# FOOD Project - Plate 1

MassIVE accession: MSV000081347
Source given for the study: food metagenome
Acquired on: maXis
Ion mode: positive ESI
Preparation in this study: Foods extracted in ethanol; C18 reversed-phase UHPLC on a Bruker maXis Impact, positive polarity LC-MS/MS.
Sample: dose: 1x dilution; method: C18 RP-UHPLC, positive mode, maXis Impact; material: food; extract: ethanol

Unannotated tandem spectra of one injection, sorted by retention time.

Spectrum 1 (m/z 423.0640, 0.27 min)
80.948 84
135.003 146
203.053 95
365.107 999
366.109 126

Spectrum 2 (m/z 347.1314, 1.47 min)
72.081 85
86.097 125
110.072 159
120.080 78
129.103 70
136.075 61
138.091 65
144.082 144
147.043 160
148.047 102
151.040 75
197.120 57
302.135 65
347.132 999

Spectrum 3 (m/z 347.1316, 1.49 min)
86.095 56
110.071 95
120.081 61
129.100 41
138.092 43
144.083 44
147.043 112
148.046 76
166.085 44
179.060 42
183.114 44
219.012 45
301.131 62
347.131 999

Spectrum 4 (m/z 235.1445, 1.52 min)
105.068 47
108.044 45
114.064 47
116.963 64
119.050 284
131.005 67
134.973 47
147.044 999
148.045 69
149.067 47
151.122 45
164.985 219

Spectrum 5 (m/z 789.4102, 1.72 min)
246.181 53
287.102 38
396.115 37
413.145 55
414.126 38
416.292 52
431.155 44
499.208 34
516.240 54
527.214 43
544.239 77
643.303 37
674.387 37
789.411 999

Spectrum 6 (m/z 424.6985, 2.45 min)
103.054 70
110.071 59
120.081 999
121.084 77
129.102 51
136.076 55
173.057 74
175.120 93
191.117 88
230.140 69
255.145 216
272.173 76
288.082 66
343.211 97

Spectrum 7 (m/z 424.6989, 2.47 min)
103.053 51
120.081 999
121.084 86
129.102 72
136.075 62
175.120 69
191.117 147
255.145 210
256.147 52
272.171 49
288.084 83
341.149 50
343.212 140
359.118 47

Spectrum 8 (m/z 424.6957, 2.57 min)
70.065 40
103.054 48
120.080 999
121.083 104
129.102 52
173.054 54
175.118 91
191.116 110
255.144 228
272.169 70
288.081 86
343.165 46
343.206 133

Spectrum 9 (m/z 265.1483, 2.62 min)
117.032 224
120.080 43
145.027 853
146.030 74
149.058 195
177.053 999
178.056 95

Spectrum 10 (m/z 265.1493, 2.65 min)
72.080 499
103.053 65
116.069 53
117.031 162
120.079 999
121.082 87
145.026 694
146.030 54
149.057 180
166.084 179
177.052 695
178.055 65

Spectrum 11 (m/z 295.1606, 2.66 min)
91.053 121
119.047 160
136.074 999
137.077 82

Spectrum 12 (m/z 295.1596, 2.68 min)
91.053 147
119.047 182
136.073 999
137.077 84

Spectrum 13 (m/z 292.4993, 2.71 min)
84.079 999
86.095 341
91.052 137
104.050 467
119.046 144
129.099 939
130.084 153
136.073 630
141.063 94
146.060 189
147.110 121
159.073 280
257.192 110
275.202 146

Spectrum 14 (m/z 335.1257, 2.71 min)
70.065 59
84.079 121
86.094 221
110.069 65
120.078 93
127.036 999
129.099 209
130.083 65
145.046 76
147.110 70
156.099 77
157.130 98
173.077 83
201.119 129

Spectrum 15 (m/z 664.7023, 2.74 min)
86.095 356
133.058 999
226.115 490
246.140 738
355.154 556
519.304 403
549.637 574
549.970 538
550.304 287
582.657 374
582.991 382
646.876 898
647.378 617
647.880 273

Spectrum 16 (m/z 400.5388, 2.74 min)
70.064 339
84.043 282
86.095 327
110.069 999
115.084 176
129.100 284
133.058 178
183.145 167
207.120 197
211.115 162
231.119 781
235.114 164
246.158 159
251.150 168

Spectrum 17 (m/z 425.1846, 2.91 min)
116.068 191
120.079 188
198.089 140
228.098 78
246.109 174
247.113 83
263.135 150
264.119 999
265.122 144
341.144 520
342.147 107
389.164 524
390.167 110
407.174 88

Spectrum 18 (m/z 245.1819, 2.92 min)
84.043 358
86.095 999
87.098 44
132.100 130
138.090 44
169.073 146
215.077 93

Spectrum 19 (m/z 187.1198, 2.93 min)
117.057 46
128.059 111
130.062 110
143.071 695
144.077 139
154.063 164
155.070 250
156.075 49
158.094 999
159.097 109
168.078 109
170.094 327
171.095 41

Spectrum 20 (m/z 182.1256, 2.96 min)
105.067 69
110.068 73
112.108 105
122.055 72
124.048 999
126.065 145
137.084 78
139.072 976
140.078 155
180.073 50
182.128 155

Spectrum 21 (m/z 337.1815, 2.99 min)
119.047 91
147.042 203
175.036 577
176.039 65
207.062 999
208.065 107
337.181 95

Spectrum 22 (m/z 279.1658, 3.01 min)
88.020 108
103.053 111
120.079 999
121.082 66
132.079 92
144.079 155
146.116 63
166.084 62
192.991 63

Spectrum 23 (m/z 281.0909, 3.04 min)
86.094 74
88.020 323
91.053 45
103.053 74
120.079 999
121.082 99
132.079 212
144.101 69
166.084 192
178.084 46
195.029 47

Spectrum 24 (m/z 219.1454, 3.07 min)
95.048 40
103.052 517
131.046 999
132.051 100
158.088 43

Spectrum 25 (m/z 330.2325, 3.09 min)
72.080 917
86.095 307
110.070 86
116.105 120
120.078 129
129.100 73
132.100 109
144.079 61
171.146 999
172.149 109
173.124 111
185.162 201
199.140 139
231.168 190

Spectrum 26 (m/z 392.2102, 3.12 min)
70.064 267
136.073 999
137.076 83
233.124 539
234.126 70
261.119 74
295.161 184

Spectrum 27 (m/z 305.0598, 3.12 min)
120.079 46
135.041 75
145.026 93
146.079 43
163.036 361
169.010 999
170.013 63
305.062 152

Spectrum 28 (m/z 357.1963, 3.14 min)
70.065 43
86.095 85
91.053 113
112.085 56
119.047 166
120.078 51
136.073 999
137.076 77
141.100 65
155.115 100
185.099 56
200.135 91
239.145 154
275.145 71

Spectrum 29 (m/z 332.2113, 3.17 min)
86.095 489
87.052 47
110.070 46
112.083 41
120.078 103
128.103 158
129.101 57
132.099 40
136.072 44
149.056 44
173.126 999
174.128 42
201.118 52
215.124 326

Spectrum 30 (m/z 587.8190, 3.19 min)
70.064 456
84.043 388
86.095 999
102.053 627
110.069 479
129.099 456
226.114 779
231.119 559
244.088 464
355.154 786
519.303 757
549.634 806
549.969 756
550.303 425

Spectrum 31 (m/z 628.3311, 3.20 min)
70.064 538
86.095 980
102.053 499
110.069 450
129.099 999
226.113 647
228.129 337
229.114 408
244.088 432
246.140 359
294.139 385
355.154 683
603.650 373
603.986 461

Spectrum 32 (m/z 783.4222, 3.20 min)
86.095 328
129.100 362
226.115 287
229.114 272
244.087 346
246.140 386
355.154 322
549.633 453
549.970 380
582.992 254
646.876 650
647.378 350
740.059 285
783.423 999

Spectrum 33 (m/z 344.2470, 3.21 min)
86.095 999
87.098 46
199.177 328
229.150 70
231.165 102
265.080 51

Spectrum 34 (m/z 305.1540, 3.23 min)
70.064 999
86.095 129
110.069 68
112.084 439
117.031 190
120.077 133
143.116 69
144.117 92
145.025 822
146.027 94
149.055 159
177.050 845
178.057 91
202.103 92

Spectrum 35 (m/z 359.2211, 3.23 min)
86.094 642
87.053 81
98.021 78
132.099 206
138.089 143
141.099 443
155.115 725
156.099 132
166.083 181
183.109 462
200.135 999
201.119 372
213.119 83
325.169 91

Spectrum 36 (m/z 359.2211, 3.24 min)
86.095 770
98.022 91
110.021 87
113.105 102
132.099 204
138.088 173
141.099 574
155.115 859
156.099 100
166.083 201
171.109 80
183.109 536
200.135 999
201.121 257

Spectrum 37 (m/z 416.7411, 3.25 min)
70.064 313
84.079 246
86.095 883
115.084 364
120.078 253
129.100 488
136.074 448
147.110 399
157.131 811
198.119 444
226.114 999
247.102 284
264.129 259
389.173 396

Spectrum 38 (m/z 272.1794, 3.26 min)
83.084 104
85.027 999
114.062 120
144.077 154
144.099 152
156.078 276
182.079 68
183.083 159
198.071 91
213.107 142
220.089 73
252.114 151
252.164 71
272.180 134

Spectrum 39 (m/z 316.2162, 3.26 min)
86.095 321
132.098 155
157.131 160
167.058 87
185.067 310
202.102 78
211.082 999
212.087 100
213.061 89
222.073 79
239.076 790
240.080 153
283.102 850
284.105 188

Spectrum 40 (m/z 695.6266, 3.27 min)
86.094 686
129.099 803
175.115 663
226.113 885
355.154 817
392.209 729
515.318 868
603.653 645
603.987 742
637.010 612
644.356 732
692.355 632
692.690 999
693.024 647

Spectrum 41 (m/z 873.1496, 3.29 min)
110.070 46
303.043 49
488.791 56
519.303 52
561.826 62
632.878 68
633.380 51
646.875 237
647.377 170
647.876 68
662.852 52
758.402 47
867.479 50
873.151 999

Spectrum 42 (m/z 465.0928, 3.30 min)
86.095 44
129.100 69
157.131 67
226.114 102
303.044 999
304.047 166
389.174 50

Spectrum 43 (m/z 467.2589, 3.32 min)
86.094 79
115.083 42
129.098 130
157.129 114
198.118 58
226.111 183
303.040 999
304.044 177
389.169 83

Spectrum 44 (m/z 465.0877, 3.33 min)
86.093 67
129.098 110
157.128 73
226.112 111
303.040 999
304.044 167
389.170 48

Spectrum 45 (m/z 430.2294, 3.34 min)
70.063 302
84.078 358
86.094 478
110.067 514
120.077 999
129.098 878
136.072 564
156.072 391
157.129 290
177.096 272
226.111 263
250.184 349
253.122 257
268.193 333

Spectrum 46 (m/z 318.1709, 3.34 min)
86.094 280
130.061 167
132.077 559
144.076 389
146.055 408
159.087 999
170.054 301
185.065 129
186.069 148
188.065 736
211.082 158
212.084 176
248.082 116
284.103 470

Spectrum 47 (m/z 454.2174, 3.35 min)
129.098 127
147.039 999
163.033 629
185.086 104
204.095 863
205.098 119
234.104 230
275.167 102
292.192 195
308.187 563
309.190 120
437.192 382
438.195 118
454.219 356

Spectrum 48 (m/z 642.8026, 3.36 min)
70.063 500
84.078 404
86.094 442
110.067 213
120.076 429
129.098 999
136.071 228
169.128 253
197.122 205
199.101 251
226.148 347
227.095 452
244.121 664
302.126 262

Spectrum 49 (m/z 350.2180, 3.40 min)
86.099 967
87.102 63
120.085 320
157.139 999
158.142 80
166.091 137
185.134 58

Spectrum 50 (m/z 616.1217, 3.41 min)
70.068 309
84.084 273
86.100 999
102.058 294
110.075 331
129.106 721
226.126 476
244.100 336
355.172 565
519.331 408
549.665 538
549.997 490
582.688 285
583.022 303

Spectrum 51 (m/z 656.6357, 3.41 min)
70.068 326
84.084 316
86.099 545
110.075 257
120.084 274
129.106 999
136.080 379
226.126 190
226.162 291
227.110 186
284.148 181
355.172 178
405.742 189
603.683 165

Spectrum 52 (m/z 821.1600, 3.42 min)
70.068 323
84.084 571
86.099 338
120.085 576
129.106 999
226.163 471
244.173 716
303.060 440
803.753 325
803.918 274
804.085 280
810.476 320
817.924 281
821.158 400

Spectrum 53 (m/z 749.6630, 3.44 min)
70.067 558
84.083 856
86.099 539
120.084 942
127.042 189
129.105 999
147.117 199
197.133 183
226.161 383
227.109 207
244.172 587
328.233 209
719.220 201
739.656 181

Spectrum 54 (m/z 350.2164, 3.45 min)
84.083 73
86.099 208
91.055 56
103.056 54
110.074 266
120.083 999
121.087 50
129.105 137
136.079 134
145.052 44
157.139 94
191.123 124
202.113 123

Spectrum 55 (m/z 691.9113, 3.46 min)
86.099 316
226.124 445
355.169 430
519.327 501
549.659 586
549.993 582
550.327 310
582.683 303
583.016 327
632.906 291
646.904 999
647.405 711
647.906 289
662.413 475

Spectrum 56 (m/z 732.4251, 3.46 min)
86.099 523
226.124 843
322.194 575
355.169 930
435.281 614
603.679 703
604.013 794
636.703 530
637.036 602
662.412 999
700.916 611
701.416 486
727.927 586
728.428 595

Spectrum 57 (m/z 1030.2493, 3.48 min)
921.880 86
922.214 99
922.552 90
1012.242 85
1017.912 96
1018.245 129
1018.581 148
1018.917 87
1023.914 164
1024.248 235
1024.583 219
1024.918 145
1025.252 80
1030.253 999

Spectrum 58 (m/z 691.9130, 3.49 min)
86.099 313
226.124 460
355.170 443
435.282 295
519.327 486
549.660 600
549.994 623
550.329 331
582.684 303
583.018 329
646.905 999
647.406 777
647.908 297
662.414 475

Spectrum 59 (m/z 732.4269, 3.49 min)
86.099 493
226.124 758
322.196 549
355.170 923
435.283 566
603.680 921
604.014 999
604.349 547
636.703 603
637.037 708
637.372 481
662.414 960
727.932 874
728.430 762

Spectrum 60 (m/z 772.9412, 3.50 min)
86.099 467
226.125 874
244.099 408
322.195 622
355.170 999
435.283 561
548.368 411
657.698 540
658.033 560
662.414 986
663.413 383
690.722 501
691.057 528
772.941 470
